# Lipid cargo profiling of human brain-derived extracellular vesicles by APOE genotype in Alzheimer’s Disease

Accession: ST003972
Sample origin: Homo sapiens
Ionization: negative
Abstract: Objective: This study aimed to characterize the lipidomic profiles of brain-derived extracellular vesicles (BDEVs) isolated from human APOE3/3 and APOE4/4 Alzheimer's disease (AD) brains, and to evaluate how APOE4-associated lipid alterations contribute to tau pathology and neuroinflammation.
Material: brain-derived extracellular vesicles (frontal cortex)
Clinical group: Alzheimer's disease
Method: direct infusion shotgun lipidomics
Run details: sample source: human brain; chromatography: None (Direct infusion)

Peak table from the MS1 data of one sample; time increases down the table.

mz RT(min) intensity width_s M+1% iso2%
760.443 2.85 4.4e4 5 - -
818.549 2.86 9.3e4 13 - -
698.604 2.86 5.6e4 10 - -
854.501 2.86 5.3e4 4 - -
902.840 2.86 5.0e4 10 - -
823.565 2.86 5.0e4 3 - -
805.521 2.86 4.8e4 11 - -
765.526 2.86 4.8e4 7 - -
694.957 2.86 4.1e4 6 - -
627.560 2.87 6.5e4 14 - -
886.943 2.87 6.2e4 11 - -
822.537 2.87 4.9e4 5 - -
891.926 2.87 4.9e4 12 - -
798.563 2.88 6.6e4 2 - -
823.532 2.88 5.7e4 4 - -
660.554 2.88 5.1e4 10 - -
703.507 2.88 5.0e4 11 - -
727.492 2.91 4.4e4 9 - -
840.575 2.92 1.7e5 12 - -
797.567 2.92 1.6e5 8 - -
845.568 2.92 1.4e5 3 - -
743.543 2.92 9.7e4 19 - -
717.527 2.92 9.0e4 5 - -
841.536 2.92 6.3e4 17 - -
740.445 2.92 5.7e4 10 - -
619.918 2.92 5.1e4 3 - -
763.510 2.92 4.9e4 8 - -
940.831 2.92 4.8e4 9 - -
674.485 2.92 4.7e4 4 - -
902.547 2.92 4.7e4 8 - -
763.570 2.92 4.6e4 10 - -
574.497 2.92 4.4e4 4 - -
971.944 2.92 3.8e4 5 - -
558.955 2.93 4.9e4 6 - -
667.945 2.93 3.8e4 8 - -
880.611 2.93 3.8e4 4 - -
687.153 2.93 3.5e4 5 - -
865.503 2.94 6.9e4 4 - -
729.564 2.94 3.7e4 3 - -
904.653 2.97 1.5e5 4 - -
882.514 2.97 1.2e5 5 - -
853.579 2.97 1.2e5 2 - -
791.557 2.97 1.1e5 7 - -
932.523 2.97 1.1e5 17 - -
721.503 2.97 9.1e4 3 - -
581.295 2.97 9.1e4 6 - -
823.532 2.97 8.8e4 6 - -
900.526 2.97 8.3e4 6 - -
900.625 2.97 8.3e4 17 - -
893.538 2.97 8.1e4 14 - -
784.511 2.97 8.0e4 18 - -
798.563 2.97 7.7e4 3 - -
770.507 2.97 7.6e4 6 - -
930.636 2.97 7.4e4 4 - -
752.558 2.97 7.1e4 10 - -
617.948 2.97 7.0e4 4 - -
805.503 2.97 6.7e4 6 - -
801.566 2.97 6.2e4 8 - -
660.449 2.97 6.2e4 3 - -
820.951 2.97 6.1e4 10 - -
918.662 2.97 5.9e4 2 - -
593.451 2.97 5.9e4 7 - -
875.613 2.97 5.8e4 7 - -
769.573 2.97 5.6e4 3 - -
810.946 2.97 5.5e4 3 - -
823.566 2.97 5.5e4 6 - -
867.523 2.97 5.3e4 2 - -
714.302 2.97 5.3e4 2 - -
561.356 2.97 5.1e4 3 - -
637.300 2.97 5.0e4 3 - -
793.439 2.97 5.0e4 8 - -
886.923 3.01 4.4e4 6 - -
680.576 3.02 1.5e5 6 - -
727.509 3.02 1.3e5 3 - -
809.518 3.02 1.2e5 3 - -
685.610 3.02 8.1e4 4 - -
671.595 3.02 5.2e4 5 - -
603.531 3.02 4.8e4 6 - -
927.938 3.02 4.1e4 3 - -
713.494 3.03 1.7e5 2 - -
863.640 3.03 1.7e5 2 - -
933.536 3.03 1.5e5 3 - -
797.534 3.03 1.5e5 2 50 -
619.416 3.03 1.4e5 2 - -
846.641 3.03 1.4e5 6 - -
876.625 3.03 1.3e5 3 - -
892.535 3.03 1.3e5 3 - -
659.551 3.03 1.3e5 18 53 -
859.535 3.03 1.2e5 6 53 -
901.546 3.03 1.2e5 3 - -
847.554 3.03 1.1e5 3 - -
808.512 3.03 1.1e5 3 - -
842.593 3.03 1.1e5 3 - -
837.583 3.03 1.1e5 2 - -
867.596 3.03 1.1e5 2 - -
792.555 3.03 1.0e5 4 - -
694.475 3.03 1.0e5 4 - -
580.326 3.03 9.9e4 3 - -
934.664 3.03 9.4e4 3 - -
949.531 3.03 9.2e4 4 - -
764.559 3.03 8.3e4 3 - -
630.208 3.03 8.0e4 5 - -
991.918 3.03 8.0e4 3 - -
872.676 3.03 7.9e4 2 - -
736.488 3.03 7.7e4 3 121 -
826.561 3.03 7.7e4 10 - -
846.660 3.03 7.6e4 4 - -
652.393 3.03 7.5e4 7 - -
631.508 3.03 7.5e4 3 - -
880.611 3.03 7.0e4 2 - -
793.505 3.03 6.8e4 8 - -
810.563 3.03 6.3e4 30 - -
715.004 3.03 6.1e4 4 - -
804.938 3.03 6.0e4 3 - -
567.951 3.03 5.9e4 8 - -
903.608 3.03 5.7e4 7 - -
700.601 3.03 5.5e4 3 - -
757.503 3.03 5.4e4 8 - -
800.507 3.03 5.4e4 5 - -
669.579 3.03 5.3e4 8 - -
854.521 3.03 5.3e4 6 - -
796.516 3.03 5.2e4 3 - -
886.608 3.06 1.8e5 2 - -
876.625 3.06 1.7e5 3 - -
775.936 3.06 1.7e5 3 - -
809.552 3.06 1.7e5 2 - -
657.524 3.06 1.6e5 3 - -
566.443 3.06 1.6e5 2 - -
892.932 3.06 1.6e5 2 - -
604.516 3.06 1.6e5 2 - -
794.568 3.06 1.6e5 2 - -
797.534 3.06 1.6e5 3 - -
866.592 3.06 1.6e5 3 63 -
713.997 3.06 1.5e5 3 86 -
795.520 3.06 1.5e5 2 - -
933.537 3.06 1.4e5 2 - -
668.576 3.06 1.4e5 2 - -
723.982 3.06 1.3e5 4 - -
846.642 3.06 1.3e5 3 - -
762.566 3.06 1.2e5 3 - -
853.580 3.06 1.2e5 3 - -
582.284 3.06 1.2e5 2 - -
619.918 3.06 1.1e5 2 - -
772.550 3.06 1.1e5 2 - -
874.609 3.06 1.1e5 3 - -
917.541 3.06 1.1e5 3 - -
822.529 3.06 1.0e5 2 - -
901.547 3.06 1.0e5 3 - -
936.843 3.06 1.0e5 2 - -
973.839 3.06 1.0e5 5 - -
754.539 3.06 9.9e4 5 - -
763.553 3.06 9.7e4 3 - -
850.636 3.06 9.7e4 4 70 -
608.366 3.06 9.6e4 2 - -
850.523 3.06 9.5e4 2 - -
697.411 3.06 9.5e4 5 - -
641.352 3.06 9.4e4 5 - -
751.529 3.06 9.3e4 2 - -
749.533 3.06 9.0e4 19 - -
696.419 3.06 8.8e4 3 - -
808.527 3.06 8.7e4 10 - -
560.455 3.06 8.3e4 3 - -
808.512 3.06 8.3e4 2 - -
835.568 3.06 8.2e4 3 - -
580.363 3.06 8.1e4 4 - -
837.583 3.06 8.0e4 3 - -
721.504 3.06 7.9e4 6 - -
578.276 3.06 7.7e4 8 - -
654.560 3.06 7.7e4 5 - -
974.790 3.06 7.6e4 4 - -
814.525 3.06 7.4e4 5 - -
799.549 3.06 7.4e4 6 - -
658.572 3.06 7.3e4 2 - -
674.485 3.06 7.2e4 3 - -
821.517 3.06 7.2e4 3 - -
849.662 3.06 7.1e4 3 - -
886.944 3.06 6.9e4 3 - -
780.517 3.06 6.7e4 14 - -
782.548 3.06 6.7e4 5 - -
872.676 3.06 6.6e4 2 - -
655.334 3.06 6.5e4 14 - -
752.561 3.06 6.4e4 3 - -
594.379 3.06 6.2e4 6 57 -
552.273 3.06 6.1e4 3 - -
710.472 3.06 6.0e4 4 - -
694.958 3.06 5.8e4 6 - -
574.957 3.06 5.6e4 7 - -
743.442 3.08 3.1e4 4 - -
597.430 3.10 3.6e4 6 - -
776.437 3.11 5.2e4 12 - -
700.485 3.11 3.6e4 4 - -
558.315 3.12 5.1e4 3 - -
723.498 3.12 3.8e4 5 - -
752.850 3.12 3.7e4 3 - -
710.973 3.12 3.6e4 4 - -
640.949 3.12 3.5e4 6 - -
698.974 3.12 3.3e4 4 - -
991.918 3.13 5.3e4 5 - -
644.558 3.13 3.0e4 5 - -
670.944 3.15 4.1e4 22 - -
660.450 3.15 3.5e4 6 - -
820.951 3.16 4.4e4 4 - -
715.004 3.16 3.6e4 4 - -
754.576 3.17 3.6e4 5 - -
888.852 3.17 3.2e4 9 - -
973.785 3.18 8.2e4 3 72 -
637.300 3.18 3.5e4 4 - -
776.561 3.19 1.7e5 3 - -
759.519 3.19 1.6e5 3 - -
825.580 3.19 1.4e5 7 - -
668.576 3.19 1.3e5 5 - -
852.506 3.19 1.3e5 3 - -
875.659 3.19 1.2e5 4 - -
792.553 3.19 1.1e5 3 62 -
749.533 3.19 1.1e5 3 - -
858.625 3.19 9.1e4 5 - -
685.610 3.19 9.0e4 3 - -
627.532 3.19 8.3e4 3 - -
722.514 3.19 7.1e4 3 - -
823.532 3.19 7.1e4 2 - -
763.511 3.19 6.7e4 15 - -
602.529 3.19 6.2e4 8 - -
653.493 3.19 5.8e4 12 - -
838.524 3.19 5.4e4 4 - -
700.602 3.19 5.0e4 9 - -
770.937 3.19 4.8e4 14 - -
660.955 3.19 4.3e4 8 - -
835.569 3.19 4.2e4 5 - -
581.435 3.19 3.3e4 7 - -
892.931 3.20 1.7e5 5 - -
673.482 3.20 1.7e5 3 - -
780.533 3.20 1.6e5 3 - -
809.518 3.20 1.4e5 2 - -
736.506 3.20 1.3e5 3 - -
762.566 3.20 1.3e5 4 - -
861.663 3.20 1.3e5 3 - -
795.519 3.20 1.3e5 3 - -
809.552 3.20 1.2e5 4 - -
901.546 3.20 1.2e5 3 - -
882.515 3.20 1.2e5 3 - -
867.596 3.20 1.0e5 3 - -
681.579 3.20 1.0e5 5 - -
877.629 3.20 1.0e5 8 - -
975.923 3.20 1.0e5 8 - -
847.554 3.20 1.0e5 3 - -
769.519 3.20 1.0e5 4 - -
821.536 3.20 1.0e5 10 - -
710.623 3.20 9.9e4 13 - -
780.569 3.20 9.6e4 7 - -
659.539 3.20 9.2e4 3 - -
930.636 3.20 8.5e4 3 - -
817.505 3.20 8.4e4 3 - -
721.504 3.20 8.2e4 6 - -
842.549 3.20 7.9e4 6 - -
830.549 3.20 7.6e4 15 - -
610.452 3.20 7.3e4 11 - -
603.477 3.20 7.3e4 5 - -
778.539 3.20 7.1e4 4 - -
854.523 3.20 7.1e4 7 - -
557.321 3.20 6.8e4 4 - -
795.572 3.20 6.7e4 4 - -
821.518 3.20 6.7e4 4 - -
558.284 3.20 6.6e4 5 - -
661.547 3.20 6.6e4 7 - -
703.507 3.20 6.5e4 18 - -
943.805 3.20 6.2e4 12 - -
729.565 3.20 6.2e4 7 - -
592.363 3.20 5.9e4 4 - -
902.841 3.20 5.9e4 8 - -
574.497 3.20 5.5e4 3 - -
791.558 3.20 5.4e4 3 - -
971.944 3.20 5.1e4 12 - -
603.532 3.20 5.1e4 5 - -
581.295 3.20 4.6e4 8 - -
858.929 3.21 8.8e4 3 - -
560.455 3.24 4.1e4 6 - -
671.596 3.25 3.8e4 8 - -
820.545 3.25 2.9e4 4 - -
888.568 3.26 1.4e5 6 - -
922.658 3.26 6.0e4 6 - -
778.539 3.26 5.7e4 8 - -
669.579 3.26 5.7e4 6 - -
818.582 3.26 4.7e4 4 - -
853.509 3.26 4.6e4 5 - -
804.939 3.26 4.3e4 8 - -
721.468 3.26 3.7e4 4 - -
752.554 3.26 3.6e4 3 - -
567.951 3.27 4.7e4 5 - -
886.923 3.27 4.5e4 15 - -
667.945 3.27 3.7e4 3 - -
688.950 3.30 4.3e4 7 - -
698.604 3.31 5.8e4 10 - -
854.502 3.31 4.9e4 7 - -
941.921 3.31 3.5e4 6 - -
741.438 3.31 2.9e4 3 - -
848.653 3.32 1.3e5 4 - -
749.533 3.32 1.2e5 3 - -
751.529 3.32 7.5e4 10 - -
860.539 3.32 7.5e4 13 - -
744.520 3.32 7.2e4 12 - -
699.981 3.32 6.8e4 11 - -
832.515 3.32 6.8e4 11 - -
729.564 3.32 6.4e4 14 - -
808.527 3.32 5.9e4 5 - -
856.537 3.32 5.7e4 4 - -
793.504 3.32 5.1e4 7 - -
986.938 3.32 4.9e4 14 - -
680.958 3.32 4.4e4 3 - -
810.946 3.32 4.4e4 18 - -
790.940 3.32 4.3e4 9 - -
641.353 3.32 4.3e4 6 - -
714.302 3.32 4.3e4 5 - -
660.449 3.35 4.8e4 6 - -
904.653 3.37 1.3e5 10 - -
711.479 3.37 1.2e5 10 - -
826.560 3.37 7.7e4 7 - -
592.363 3.37 7.2e4 14 - -
699.479 3.37 6.9e4 16 - -
823.533 3.37 6.8e4 4 - -
903.609 3.37 6.4e4 10 - -
719.488 3.37 6.2e4 21 - -
584.952 3.37 5.6e4 3 - -
844.608 3.37 5.5e4 9 - -
844.535 3.37 5.5e4 3 - -
791.557 3.37 5.3e4 9 - -
594.380 3.37 5.2e4 5 - -
674.485 3.37 5.1e4 6 - -
578.275 3.37 4.9e4 9 - -
871.518 3.37 4.9e4 5 - -
876.652 3.37 4.9e4 11 - -
799.565 3.37 4.8e4 13 - -
787.569 3.37 4.7e4 3 - -
780.518 3.37 4.3e4 6 - -
593.451 3.38 6.2e4 4 - -
560.455 3.38 6.2e4 10 - -
808.512 3.38 5.9e4 9 - -
693.445 3.38 5.7e4 4 - -
643.448 3.38 5.7e4 11 - -
782.549 3.38 4.9e4 5 - -
731.452 3.38 3.4e4 4 - -
820.951 3.38 5.1e4 19 - -
836.849 3.38 3.6e4 4 - -
769.571 3.39 4.5e4 14 - -
557.321 3.39 3.6e4 6 - -
653.331 3.39 3.4e4 4 - -
630.551 3.40 4.0e4 4 - -
889.579 3.41 7.3e4 6 - -
698.604 3.41 5.8e4 7 - -
974.791 3.41 5.4e4 13 - -
758.935 3.41 5.3e4 8 - -
581.295 3.41 5.0e4 12 - -
670.943 3.41 4.7e4 8 - -
971.944 3.41 4.4e4 6 - -
793.559 3.43 6.2e4 8 - -
872.676 3.43 5.7e4 15 - -
798.534 3.43 5.0e4 7 - -
918.662 3.43 4.1e4 7 - -
765.527 3.43 4.1e4 13 - -
661.547 3.43 3.8e4 7 - -
658.572 3.44 5.9e4 21 - -
604.951 3.44 5.8e4 14 - -
930.635 3.44 5.1e4 12 - -
752.850 3.44 4.4e4 12 - -
588.956 3.44 3.9e4 12 - -
723.498 3.44 4.3e4 5 - -
959.870 3.44 4.0e4 6 - -
721.466 3.44 3.4e4 4 - -
954.928 3.45 6.7e4 25 - -
846.660 3.45 3.7e4 8 - -
603.531 3.45 3.1e4 5 - -
853.509 3.46 5.0e4 9 - -
886.923 3.46 4.4e4 6 - -
671.595 3.46 3.7e4 3 - -
669.579 3.46 3.3e4 6 - -
574.497 3.47 3.6e4 6 - -
704.961 3.48 3.7e4 8 - -
593.451 3.50 5.3e4 5 - -
856.537 3.50 4.7e4 8 - -
578.275 3.50 4.6e4 13 - -
770.506 3.50 4.3e4 12 - -
971.944 3.50 4.1e4 4 - -
986.938 3.50 3.9e4 4 - -
608.953 3.50 3.7e4 7 - -
880.612 3.50 3.7e4 5 - -
826.434 3.51 3.3e4 4 - -
794.951 3.51 3.0e4 6 - -
796.561 3.53 1.6e5 3 - -
660.554 3.53 5.8e4 21 - -
799.550 3.53 4.7e4 4 - -
808.527 3.53 4.7e4 9 - -
802.959 3.53 3.3e4 4 - -
653.331 3.53 3.0e4 5 - -
837.948 3.53 3.0e4 8 - -
792.554 3.54 9.0e4 7 - -
904.652 3.54 8.7e4 7 - -
846.623 3.54 5.6e4 9 - -
910.939 3.54 5.5e4 10 - -
854.502 3.54 4.8e4 10 - -
823.531 3.54 4.1e4 6 - -
723.498 3.54 4.0e4 5 - -
